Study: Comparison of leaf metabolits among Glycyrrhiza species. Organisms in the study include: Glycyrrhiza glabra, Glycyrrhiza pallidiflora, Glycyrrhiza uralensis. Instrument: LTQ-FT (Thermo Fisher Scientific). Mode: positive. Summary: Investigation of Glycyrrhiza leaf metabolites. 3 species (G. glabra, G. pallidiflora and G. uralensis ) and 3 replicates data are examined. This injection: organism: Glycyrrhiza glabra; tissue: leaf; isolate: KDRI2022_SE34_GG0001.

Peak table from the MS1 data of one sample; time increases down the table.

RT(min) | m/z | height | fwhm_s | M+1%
31.89 | 751.279 | 3.5e4 | 12 | 48
31.89 | 953.291 | 2.8e4 | 14 | 37
31.92 | 757.220 | 1.0e5 | 11 | 29
31.92 | 457.240 | 7.1e4 | 8 | -
31.92 | 695.274 | 4.2e4 | 10 | -
31.92 | 774.231 | 4.0e4 | 11 | 24
31.92 | 487.215 | 3.4e4 | 10 | -
31.92 | 774.206 | 3.2e4 | 13 | 37
31.92 | 485.131 | 2.8e4 | 9 | -
31.92 | 359.123 | 2.5e4 | 13 | -
31.95 | 359.132 | 1.2e5 | 13 | 16
31.95 | 779.202 | 1.0e5 | 13 | 31
31.95 | 721.235 | 6.0e4 | 11 | 34
31.95 | 449.179 | 4.0e4 | 8 | -
31.95 | 690.319 | 3.6e4 | 11 | -
31.95 | 755.277 | 3.6e4 | 10 | -
31.95 | 772.304 | 3.6e4 | 11 | -
31.95 | 756.271 | 3.5e4 | 10 | 41
31.95 | 354.167 | 2.5e4 | 13 | -
31.99 | 457.241 | 1.4e5 | 9 | 23
31.99 | 354.176 | 1.1e5 | 14 | 11
31.99 | 603.169 | 8.9e4 | 9 | 26
31.99 | 419.134 | 7.1e4 | 9 | 28
31.99 | 417.249 | 3.8e4 | 9 | -
31.99 | 452.286 | 3.7e4 | 12 | -
31.99 | 761.227 | 2.8e4 | 11 | -
31.99 | 457.227 | 2.6e4 | 11 | -
32.03 | 715.279 | 7.4e4 | 9 | 34
32.03 | 380.032 | 5.9e4 | 19 | -
32.03 | 380.139 | 4.1e4 | 7 | -
32.03 | 378.025 | 3.8e4 | 126 | -
32.03 | 710.324 | 3.5e4 | 9 | 25
32.03 | 667.281 | 3.3e4 | 12 | 28
32.03 | 375.184 | 2.5e4 | 7 | -
32.03 | 959.318 | 2.4e4 | 7 | -
32.05 | 376.128 | 2.9e4 | 5 | -
32.10 | 730.329 | 1.3e5 | 9 | 21
32.10 | 379.127 | 9.8e4 | 13 | 14
32.10 | 374.172 | 7.3e4 | 11 | 11
32.10 | 379.133 | 7.1e4 | 13 | -
